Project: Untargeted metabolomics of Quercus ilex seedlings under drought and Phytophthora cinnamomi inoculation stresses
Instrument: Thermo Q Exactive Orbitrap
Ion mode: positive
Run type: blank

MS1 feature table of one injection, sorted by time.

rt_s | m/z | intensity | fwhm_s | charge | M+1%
2 | 146.961 | 4.3e5 | 30 | - | -
3 | 128.950 | 1.3e6 | 30 | 1 | 10
3 | 114.971 | 1.5e6 | 30 | - | -
3 | 158.961 | 1.1e6 | 25 | - | -
4 | 163.987 | 2.3e5 | 5 | - | -
4 | 134.996 | 1.9e6 | 6 | - | -
4 | 98.987 | 2.2e5 | 11 | - | -
6 | 180.033 | 2.1e5 | 25 | - | -
7 | 126.971 | 7.8e5 | 32 | - | -
7 | 130.982 | 4.6e5 | 29 | - | -
9 | 163.987 | 2.7e5 | 3 | - | -
9 | 163.050 | 2.4e5 | 23 | - | -
9 | 124.039 | 6.7e5 | 413 | - | -
9 | 164.034 | 4.1e5 | 24 | - | -
9 | 141.002 | 3.0e5 | 6 | - | -
10 | 163.983 | 3.0e5 | 24 | - | -
10 | 98.987 | 2.3e5 | 15 | - | -
10 | 343.339 | 2.9e5 | 201 | - | -
10 | 163.987 | 2.7e5 | 3 | - | -
11 | 134.996 | 2.0e6 | 5 | - | -
11 | 143.002 | 2.4e5 | 29 | - | -
12 | 144.065 | 2.3e5 | 22 | - | -
13 | 163.987 | 2.6e5 | 5 | - | -
13 | 153.054 | 7.3e5 | 25 | - | -
13 | 147.084 | 3.7e5 | 162 | - | -
14 | 141.002 | 3.0e5 | 5 | - | -
14 | 178.122 | 2.2e5 | 23 | - | -
16 | 150.964 | 2.7e5 | 31 | - | -
16 | 141.002 | 2.8e5 | 2 | - | -
16 | 241.216 | 2.1e5 | 23 | - | -
18 | 160.016 | 2.2e5 | 23 | - | -
20 | 144.001 | 2.1e5 | 29 | - | -
20 | 139.980 | 3.1e5 | 2 | - | -
21 | 165.075 | 2.4e5 | 23 | - | -
21 | 134.996 | 2.0e6 | 10 | - | -
21 | 141.054 | 2.4e5 | 256 | - | -
21 | 216.919 | 2.3e6 | 25 | - | -
21 | 230.935 | 2.1e6 | 25 | - | -
21 | 178.963 | 1.9e6 | 18 | - | -
21 | 108.958 | 1.5e6 | 30 | - | -
21 | 148.973 | 1.0e6 | 9 | - | -
21 | 130.987 | 9.2e5 | 5 | - | -
21 | 202.940 | 6.6e5 | 25 | - | -
21 | 102.968 | 5.7e5 | 23 | - | -
21 | 152.969 | 5.3e5 | 5 | - | -
21 | 116.983 | 3.4e5 | 24 | - | -
21 | 139.039 | 2.8e5 | 26 | - | -
21 | 154.964 | 2.5e5 | 2 | - | -
21 | 149.940 | 2.3e5 | 4 | - | -
22 | 116.972 | 1.9e6 | 4 | - | -
22 | 163.965 | 1.7e6 | 4 | - | -
22 | 177.980 | 1.2e6 | 4 | - | -
22 | 146.974 | 1.1e6 | 7 | - | -
22 | 239.935 | 9.2e5 | 25 | - | -
22 | 129.979 | 8.3e5 | 5 | - | -
22 | 118.967 | 6.9e5 | 4 | - | -
22 | 140.995 | 6.8e5 | 3 | - | -
22 | 144.982 | 6.8e5 | 24 | - | -
22 | 162.989 | 5.7e5 | 4 | - | -
22 | 133.961 | 4.9e5 | 10 | - | -
22 | 97.968 | 4.6e5 | 10 | - | -
22 | 119.975 | 4.2e5 | 4 | - | -
22 | 121.097 | 4.2e5 | 2 | - | -
22 | 132.983 | 4.0e5 | 4 | - | -
22 | 98.961 | 3.8e5 | 4 | - | -
22 | 213.940 | 3.0e5 | 3 | - | -
22 | 142.991 | 2.9e5 | 3 | - | -
22 | 127.964 | 2.9e5 | 4 | - | -
22 | 165.962 | 2.6e5 | 2 | - | -
22 | 188.924 | 2.5e5 | 29 | - | -
22 | 188.978 | 2.5e5 | 3 | - | -
22 | 214.988 | 1.7e6 | 4 | - | -
22 | 139.963 | 1.5e6 | 11 | - | -
22 | 155.974 | 1.5e6 | 6 | - | -
22 | 130.963 | 1.3e6 | 25 | - | -
22 | 145.954 | 1.3e6 | 3 | - | -
22 | 117.979 | 1.0e6 | 4 | - | -
22 | 147.965 | 8.8e5 | 30 | - | -
22 | 157.974 | 8.3e5 | 11 | - | -
22 | 168.982 | 8.3e5 | 3 | - | -
22 | 145.966 | 8.0e5 | 4 | - | -
22 | 133.966 | 5.9e5 | 272 | - | -
22 | 119.950 | 4.9e5 | 32 | - | -
22 | 171.989 | 4.1e5 | 20 | - | -
22 | 187.964 | 4.0e5 | 6 | - | -
22 | 96.961 | 3.4e5 | 32 | - | -
22 | 176.971 | 3.3e5 | 26 | - | -
22 | 201.972 | 2.5e5 | 4 | - | -
22 | 160.953 | 2.4e5 | 11 | - | -
22 | 99.969 | 2.2e5 | 4 | - | -
22 | 107.971 | 2.1e5 | 2 | - | -
22 | 206.987 | 2.1e5 | 1 | - | -
22 | 205.987 | 1.9e6 | 4 | - | -
22 | 243.943 | 1.3e6 | 9 | - | -
22 | 173.961 | 7.9e5 | 4 | - | -
22 | 139.988 | 4.8e5 | 3 | - | -
22 | 192.972 | 4.4e5 | 4 | - | -
22 | 169.990 | 3.2e5 | 4 | - | -
22 | 257.959 | 2.7e5 | 2 | - | -
22 | 223.988 | 2.5e5 | 3 | - | -
